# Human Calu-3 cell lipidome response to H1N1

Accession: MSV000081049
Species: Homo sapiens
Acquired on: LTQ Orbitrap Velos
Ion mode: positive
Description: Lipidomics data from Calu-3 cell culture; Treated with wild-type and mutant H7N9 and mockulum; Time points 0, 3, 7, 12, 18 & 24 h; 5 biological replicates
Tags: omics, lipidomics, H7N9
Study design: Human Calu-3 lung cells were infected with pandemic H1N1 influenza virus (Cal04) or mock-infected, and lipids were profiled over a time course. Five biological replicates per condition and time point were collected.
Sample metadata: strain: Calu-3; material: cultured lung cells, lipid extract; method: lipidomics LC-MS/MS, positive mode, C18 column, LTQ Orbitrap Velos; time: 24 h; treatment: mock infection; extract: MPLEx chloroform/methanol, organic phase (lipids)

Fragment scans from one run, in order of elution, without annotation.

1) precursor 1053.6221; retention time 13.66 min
(531.536, 145)
(581.276, 136)
(584.280, 61)
(585.414, 455)
(623.319, 89)
(920.909, 75)
(941.366, 426)
(949.615, 138)
(996.664, 106)
(997.345, 1000)
(998.204, 106)
(1021.352, 120)
(1033.593, 100)
(1035.522, 166)
(1039.540, 95)
(1049.354, 186)

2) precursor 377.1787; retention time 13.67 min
(263.047, 98)
(264.050, 408)
(265.052, 508)
(319.108, 32)
(320.113, 350)
(321.115, 1000)
(377.178, 473)

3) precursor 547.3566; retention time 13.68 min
(207.981, 27)
(323.372, 33)
(349.352, 34)
(405.402, 136)
(459.363, 47)
(487.350, 1000)
(488.402, 125)
(489.437, 38)
(505.849, 111)
(529.331, 510)
(530.390, 314)
(531.168, 46)
(533.429, 46)
(538.391, 34)

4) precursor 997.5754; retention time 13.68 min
(128.138, 21)
(169.220, 21)
(218.893, 22)
(243.008, 22)
(375.161, 46)
(376.157, 31)
(454.222, 44)
(509.279, 529)
(510.282, 1000)
(511.285, 575)
(547.070, 20)
(644.776, 21)
(886.245, 26)

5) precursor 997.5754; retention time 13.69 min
(509.333, 316)
(510.296, 1000)
(511.348, 729)
(526.125, 29)
(606.711, 70)
(638.766, 27)
(724.475, 47)
(880.183, 43)
(885.499, 107)
(924.229, 28)
(940.043, 65)
(940.760, 218)
(941.694, 112)
(964.022, 49)
(979.484, 131)
(981.037, 28)

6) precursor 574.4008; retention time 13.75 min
(335.236, 39)
(350.097, 45)
(389.343, 179)
(431.291, 93)
(443.863, 67)
(469.356, 36)
(486.388, 43)
(487.371, 1000)
(488.378, 100)
(515.265, 49)
(516.308, 53)
(521.190, 39)
(529.532, 50)
(547.088, 70)
(556.246, 182)
(557.170, 232)
(565.588, 224)
(566.505, 40)

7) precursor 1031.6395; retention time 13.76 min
(509.358, 30)
(528.348, 31)
(529.283, 105)
(531.294, 65)
(545.294, 131)
(865.380, 32)
(919.411, 69)
(920.563, 33)
(956.713, 32)
(957.530, 31)
(974.500, 248)
(975.474, 1000)
(976.521, 407)
(988.748, 31)
(989.458, 31)
(991.593, 34)
(1013.593, 57)
(1022.554, 38)

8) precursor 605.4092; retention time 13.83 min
(247.215, 20)
(265.227, 65)
(267.109, 24)
(363.271, 22)
(509.323, 36)
(545.357, 21)
(546.350, 198)
(547.346, 1000)
(548.217, 22)
(587.316, 41)
(588.300, 22)

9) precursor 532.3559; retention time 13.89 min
(195.003, 298)
(319.110, 31)
(320.114, 32)
(339.290, 123)
(375.172, 500)
(376.176, 1000)
(431.234, 264)
(432.238, 913)
(487.297, 26)
(488.301, 388)

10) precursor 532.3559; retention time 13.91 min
(194.966, 48)
(431.253, 61)
(432.228, 203)
(487.327, 119)
(488.285, 1000)
(488.928, 52)
(515.286, 23)

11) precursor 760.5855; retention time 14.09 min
(183.966, 1000)
(281.016, 88)
(282.068, 49)
(283.008, 42)
(429.066, 41)
(430.155, 40)
(431.125, 43)
(503.186, 41)
(504.143, 48)
(505.163, 72)
(575.520, 138)
(675.295, 65)
(701.044, 37)
(715.944, 51)
(717.221, 35)
(724.165, 36)
(742.508, 72)
(743.520, 199)

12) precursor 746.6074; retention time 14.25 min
(183.975, 1000)
(184.982, 20)
(605.674, 217)
(703.430, 25)
(710.400, 26)
(728.357, 60)
(729.599, 321)

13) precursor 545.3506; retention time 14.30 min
(183.994, 1000)
(185.029, 163)
(223.025, 81)
(302.255, 114)
(351.426, 62)
(370.441, 76)
(425.350, 77)
(485.227, 786)
(486.260, 107)
(487.153, 116)
(501.121, 77)
(503.230, 68)
(510.623, 62)
(513.382, 98)
(517.293, 59)
(526.578, 270)
(527.377, 916)
(528.332, 430)

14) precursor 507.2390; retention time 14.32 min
(252.999, 46)
(266.109, 30)
(395.139, 32)
(405.228, 64)
(414.733, 117)
(419.303, 53)
(422.104, 35)
(445.391, 36)
(447.176, 182)
(449.160, 138)
(451.329, 37)
(465.226, 44)
(475.382, 35)
(477.183, 50)
(489.208, 368)
(490.268, 1000)
(490.937, 77)
(498.817, 324)

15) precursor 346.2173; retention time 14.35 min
(131.010, 97)
(145.970, 45)
(199.238, 50)
(206.973, 1000)
(233.177, 77)
(248.124, 130)
(257.115, 135)
(258.861, 40)
(264.832, 78)
(265.847, 115)
(275.776, 99)
(290.209, 352)
(299.993, 184)
(302.009, 295)
(304.307, 480)
(311.117, 866)
(314.196, 188)
(328.242, 281)

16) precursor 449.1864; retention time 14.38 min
(146.948, 58)
(242.959, 1000)
(393.113, 180)
(417.128, 231)

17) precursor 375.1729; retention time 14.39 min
(263.047, 278)
(319.110, 1000)
(375.172, 917)

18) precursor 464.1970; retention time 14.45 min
(171.206, 167)
(257.059, 160)
(264.256, 65)
(270.280, 198)
(297.172, 121)
(298.154, 86)
(376.304, 96)
(387.169, 76)
(404.752, 125)
(407.172, 147)
(408.181, 577)
(409.279, 154)
(422.289, 84)
(423.383, 104)
(433.300, 91)
(446.233, 336)
(447.235, 1000)
(452.845, 106)

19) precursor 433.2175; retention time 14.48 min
(98.984, 1000)
(105.034, 62)
(147.117, 27)
(193.101, 224)
(208.953, 234)
(210.950, 362)
(212.947, 42)
(244.998, 46)
(320.920, 69)
(321.030, 22)
(322.916, 57)
(377.089, 46)

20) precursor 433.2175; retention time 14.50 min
(104.976, 210)
(193.017, 55)
(208.854, 72)
(210.911, 81)
(273.208, 31)
(279.100, 39)
(309.150, 202)
(313.201, 70)
(318.871, 118)
(320.891, 1000)
(321.898, 60)
(322.878, 704)
(323.900, 37)
(335.112, 35)
(337.029, 111)
(377.093, 208)
(415.153, 657)
(416.341, 30)

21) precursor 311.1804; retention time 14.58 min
(105.033, 53)
(117.082, 54)
(129.090, 49)
(137.028, 23)
(167.148, 94)
(181.069, 312)
(193.129, 34)
(205.099, 149)
(207.080, 1000)
(219.225, 55)
(233.081, 614)
(252.221, 32)
(253.220, 33)
(255.186, 32)
(265.253, 69)
(267.170, 27)
(283.189, 23)
(293.245, 242)

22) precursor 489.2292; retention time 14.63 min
(237.155, 22)
(353.237, 31)
(376.355, 25)
(377.246, 56)
(400.998, 31)
(429.082, 40)
(430.926, 29)
(432.241, 214)
(433.196, 1000)
(443.168, 42)
(454.254, 30)
(457.288, 30)
(471.491, 123)
(472.345, 53)
(474.119, 26)
(478.299, 24)
(480.964, 81)

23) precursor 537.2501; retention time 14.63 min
(149.045, 855)
(150.044, 149)
(167.055, 120)
(184.073, 88)
(221.084, 136)
(222.085, 101)
(223.062, 147)
(281.051, 889)
(282.051, 854)
(299.062, 885)
(300.062, 1000)
(342.017, 146)
(344.976, 128)
(345.977, 307)
(360.028, 181)
(415.037, 139)
(416.038, 709)
(478.862, 95)

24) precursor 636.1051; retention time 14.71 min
(90.063, 159)
(121.065, 101)
(133.086, 1000)
(134.090, 260)
(135.091, 75)
(147.081, 82)
(165.092, 187)
(166.094, 82)
(177.112, 147)
(178.114, 77)
(184.074, 83)
(247.207, 153)
(248.209, 139)
(291.232, 287)
(292.236, 236)
(293.239, 148)
(580.229, 113)
(619.426, 99)

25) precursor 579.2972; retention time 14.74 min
(117.010, 345)
(122.071, 118)
(233.086, 23)
(321.027, 26)
(331.130, 345)
(337.023, 39)
(359.080, 68)
(369.183, 68)
(377.091, 174)
(387.193, 683)
(393.083, 34)
(409.117, 195)
(415.147, 42)
(433.154, 1000)
(465.180, 911)
(515.342, 119)
(523.161, 114)
(533.349, 34)

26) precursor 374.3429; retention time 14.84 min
(188.089, 38)
(239.288, 96)
(255.238, 1000)
(263.153, 29)
(319.158, 585)
(356.082, 55)
(357.091, 30)

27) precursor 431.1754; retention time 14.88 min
(158.991, 19)
(215.081, 89)
(223.013, 31)
(241.186, 93)
(243.062, 41)
(271.150, 235)
(279.153, 98)
(319.006, 163)
(320.926, 55)
(335.139, 686)
(353.253, 53)
(375.080, 542)
(431.173, 1000)

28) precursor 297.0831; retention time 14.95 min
(167.043, 21)
(169.098, 24)
(181.048, 30)
(219.023, 222)
(261.238, 37)
(279.164, 1000)
(280.285, 40)
(281.070, 563)

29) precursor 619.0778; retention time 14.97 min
(155.054, 51)
(443.294, 23)
(447.037, 36)
(458.398, 24)
(485.972, 22)
(487.436, 22)
(490.366, 28)
(499.211, 32)
(533.932, 80)
(556.021, 22)
(559.315, 50)
(561.353, 87)
(563.023, 27)
(573.361, 175)
(583.321, 39)
(592.403, 32)
(601.019, 1000)
(602.921, 26)

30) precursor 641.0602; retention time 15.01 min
(156.830, 59)
(241.246, 59)
(249.259, 51)
(356.956, 56)
(513.346, 56)
(519.625, 56)
(526.216, 56)
(527.100, 217)
(535.477, 54)
(641.057, 1000)

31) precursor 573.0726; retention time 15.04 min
(183.995, 1000)
(185.074, 68)
(291.193, 96)
(335.214, 40)
(441.327, 23)
(447.194, 70)
(485.292, 58)
(511.266, 20)
(513.207, 40)
(554.332, 40)
(555.330, 139)
(556.375, 22)

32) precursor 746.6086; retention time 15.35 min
(184.004, 816)
(339.411, 123)
(547.386, 69)
(561.526, 55)
(605.726, 347)
(661.307, 78)
(685.333, 39)
(686.042, 44)
(688.316, 55)
(690.411, 39)
(702.157, 55)
(703.445, 61)
(710.281, 118)
(716.295, 40)
(728.338, 120)
(729.520, 1000)
(730.280, 40)
(737.498, 64)

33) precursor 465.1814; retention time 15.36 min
(113.878, 56)
(117.009, 66)
(135.177, 56)
(184.073, 906)
(185.077, 140)
(235.037, 58)
(282.881, 58)
(312.158, 61)
(322.032, 69)
(325.274, 527)
(331.130, 254)
(332.134, 850)
(370.183, 126)
(378.095, 318)
(388.197, 643)
(410.119, 120)
(433.148, 70)
(434.157, 1000)

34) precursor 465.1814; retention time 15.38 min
(184.083, 307)
(185.098, 60)
(325.183, 747)
(346.869, 57)
(381.043, 59)
(388.227, 670)
(406.092, 139)
(410.066, 164)
(421.895, 147)
(430.156, 65)
(431.348, 66)
(433.199, 86)
(434.219, 1000)
(435.283, 76)
(447.395, 132)
(448.265, 358)
(449.424, 836)
(457.366, 76)

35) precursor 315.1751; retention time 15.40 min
(117.021, 1000)
(121.005, 32)
(193.035, 188)
(195.016, 90)
(297.108, 127)

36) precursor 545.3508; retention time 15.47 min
(169.035, 79)
(183.988, 129)
(215.117, 78)
(364.907, 82)
(383.316, 86)
(390.917, 75)
(441.028, 75)
(460.384, 118)
(469.406, 96)
(485.275, 546)
(486.076, 206)
(487.240, 379)
(489.204, 108)
(509.742, 133)
(510.471, 75)
(515.168, 115)
(527.312, 1000)
(528.339, 488)

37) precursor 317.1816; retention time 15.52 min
(106.048, 32)
(117.024, 899)
(118.019, 1000)
(119.016, 344)
(121.056, 44)
(122.091, 28)
(193.020, 84)
(194.027, 180)
(195.055, 240)
(196.047, 103)
(197.142, 83)
(221.159, 23)
(299.128, 422)

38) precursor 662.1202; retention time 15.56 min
(170.140, 146)
(198.060, 1000)
(247.277, 25)
(396.041, 34)
(481.316, 27)
(482.311, 57)
(483.390, 27)
(542.393, 29)
(575.078, 61)
(601.723, 52)
(605.658, 22)
(617.461, 68)
(644.137, 116)
(645.374, 27)

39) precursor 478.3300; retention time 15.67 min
(104.090, 127)
(125.012, 30)
(180.963, 33)
(183.978, 49)
(240.020, 125)
(263.268, 22)
(337.230, 512)
(337.844, 24)
(417.350, 35)
(420.142, 21)
(460.288, 1000)
(461.248, 45)
(469.709, 30)

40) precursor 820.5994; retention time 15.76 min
(397.271, 48)
(477.567, 32)
(547.492, 41)
(583.490, 44)
(602.297, 48)
(613.607, 43)
(635.379, 239)
(706.959, 49)
(710.495, 41)
(715.651, 35)
(722.668, 142)
(733.556, 845)
(734.732, 52)
(775.339, 36)
(776.128, 35)
(802.555, 114)
(803.663, 1000)
(820.601, 141)

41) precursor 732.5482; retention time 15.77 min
(97.102, 33)
(111.117, 24)
(117.091, 131)
(131.070, 35)
(133.086, 860)
(135.080, 32)
(175.096, 28)
(177.112, 236)
(184.073, 1000)
(191.143, 89)
(257.248, 28)

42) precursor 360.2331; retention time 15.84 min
(164.018, 96)
(215.157, 134)
(222.209, 120)
(230.128, 102)
(247.188, 107)
(250.175, 101)
(262.250, 108)
(300.023, 386)
(301.103, 131)
(304.242, 135)
(315.166, 364)
(315.963, 136)
(316.730, 105)
(325.031, 207)
(330.173, 103)
(342.095, 601)
(342.975, 1000)
(344.026, 95)

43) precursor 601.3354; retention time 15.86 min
(264.966, 51)
(415.196, 161)
(416.183, 312)
(463.401, 56)
(470.861, 51)
(473.166, 52)
(503.536, 56)
(509.328, 91)
(516.238, 79)
(527.437, 88)
(540.775, 126)
(543.062, 46)
(565.165, 75)
(571.921, 61)
(573.074, 1000)
(574.219, 56)
(583.414, 545)
(584.430, 679)

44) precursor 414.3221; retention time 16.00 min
(270.212, 25)
(325.306, 21)
(355.093, 22)
(356.168, 26)
(396.175, 104)
(397.306, 1000)

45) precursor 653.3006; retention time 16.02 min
(391.070, 101)
(393.084, 42)
(447.132, 59)
(515.391, 262)
(523.164, 281)
(525.180, 51)
(579.227, 1000)
(581.244, 101)
(593.242, 21)
(635.290, 955)

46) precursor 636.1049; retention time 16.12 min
(451.362, 66)
(455.255, 104)
(456.289, 62)
(476.366, 82)
(489.408, 80)
(551.050, 87)
(556.352, 85)
(575.300, 111)
(576.243, 103)
(579.469, 126)
(580.305, 338)
(582.339, 120)
(592.106, 66)
(601.168, 968)
(604.503, 80)
(618.331, 1000)
(619.127, 574)
(627.306, 157)

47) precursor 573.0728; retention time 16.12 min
(109.065, 1000)
(127.075, 182)
(133.085, 22)
(184.073, 493)
(185.078, 39)
(392.200, 21)
(429.238, 47)
(468.469, 21)
(488.308, 38)
(517.044, 105)
(573.072, 419)

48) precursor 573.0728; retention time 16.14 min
(184.112, 248)
(383.233, 91)
(427.204, 129)
(454.344, 64)
(485.178, 69)
(488.307, 390)
(513.116, 244)
(514.292, 79)
(515.224, 191)
(517.149, 215)
(527.639, 79)
(529.319, 78)
(530.470, 80)
(537.307, 97)
(554.413, 288)
(555.413, 1000)
(556.441, 270)
(564.087, 93)

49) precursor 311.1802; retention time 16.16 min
(105.060, 89)
(134.986, 25)
(151.071, 25)
(155.152, 34)
(167.143, 108)
(181.085, 130)
(193.085, 48)
(195.140, 31)
(205.107, 179)
(207.045, 150)
(219.137, 85)
(233.139, 1000)
(293.209, 78)

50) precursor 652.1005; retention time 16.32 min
(143.054, 23)
(171.024, 111)
(494.183, 23)
(633.514, 25)
(635.018, 1000)

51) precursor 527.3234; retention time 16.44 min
(135.085, 21)
(191.029, 418)
(398.107, 404)
(454.117, 446)
(471.099, 26)
(484.253, 37)
(510.178, 1000)
(519.020, 24)

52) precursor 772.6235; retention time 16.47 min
(183.978, 1000)
(184.926, 28)
(386.272, 49)
(403.139, 31)
(504.882, 39)
(518.261, 31)
(558.407, 34)
(625.103, 49)
(631.637, 29)
(661.078, 42)
(672.290, 42)
(714.079, 151)
(729.365, 138)
(736.539, 46)
(754.429, 44)
(755.162, 74)
(756.085, 34)
(763.697, 29)

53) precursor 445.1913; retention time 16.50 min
(159.074, 31)
(213.145, 20)
(215.015, 131)
(241.151, 208)
(243.119, 25)
(271.133, 352)
(279.051, 109)
(332.999, 176)
(335.114, 644)
(353.128, 71)
(389.073, 1000)
(427.294, 30)
(429.101, 23)

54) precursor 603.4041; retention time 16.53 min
(178.139, 50)
(265.297, 162)
(321.144, 37)
(379.330, 119)
(493.143, 73)
(500.361, 76)
(506.962, 100)
(518.299, 1000)
(529.471, 55)
(542.775, 43)
(543.397, 67)
(545.383, 408)
(567.096, 47)
(568.123, 40)
(572.528, 39)
(585.196, 341)
(586.355, 560)
(595.031, 58)

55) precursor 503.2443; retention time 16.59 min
(255.185, 34)
(265.195, 36)
(281.031, 48)
(297.207, 63)
(362.250, 137)
(367.373, 246)
(403.238, 35)
(415.252, 35)
(427.378, 39)
(443.254, 79)
(444.339, 105)
(445.313, 77)
(447.232, 107)
(468.327, 32)
(471.334, 51)
(475.227, 51)
(485.283, 348)
(486.364, 1000)

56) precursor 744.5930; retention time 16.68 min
(183.991, 1000)
(387.179, 63)
(518.285, 70)
(603.554, 804)
(619.191, 79)
(646.158, 67)
(659.270, 113)
(660.133, 95)
(681.513, 64)
(684.305, 140)
(685.099, 59)
(686.294, 104)
(700.177, 291)
(708.367, 92)
(714.503, 74)
(717.126, 82)
(726.100, 429)
(727.360, 490)

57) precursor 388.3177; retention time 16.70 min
(111.021, 52)
(125.006, 27)
(133.086, 47)
(157.002, 25)
(159.080, 66)
(175.188, 27)
(223.052, 505)
(241.062, 60)
(255.233, 90)
(269.247, 1000)
(272.949, 25)
(279.116, 46)
(297.124, 52)
(333.065, 91)
(355.861, 25)
(358.227, 207)
(359.234, 173)
(360.247, 31)

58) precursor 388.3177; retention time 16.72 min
(222.982, 54)
(250.217, 58)
(255.306, 126)
(262.271, 75)
(269.166, 760)
(299.243, 58)
(328.073, 154)
(330.059, 67)
(332.218, 74)
(333.008, 735)
(342.151, 63)
(343.812, 169)
(346.244, 75)
(356.302, 83)
(358.116, 146)
(370.366, 466)
(371.282, 1000)
(372.058, 91)

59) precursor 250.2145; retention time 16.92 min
(84.992, 69)
(108.077, 135)
(129.052, 73)
(135.049, 93)
(138.169, 96)
(149.194, 123)
(149.872, 75)
(158.051, 65)
(161.189, 77)
(164.202, 136)
(164.881, 145)
(207.146, 216)
(214.170, 73)
(220.851, 153)
(222.240, 507)
(232.169, 1000)
(233.060, 221)
(234.129, 82)

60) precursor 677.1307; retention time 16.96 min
(184.073, 44)
(515.318, 1000)
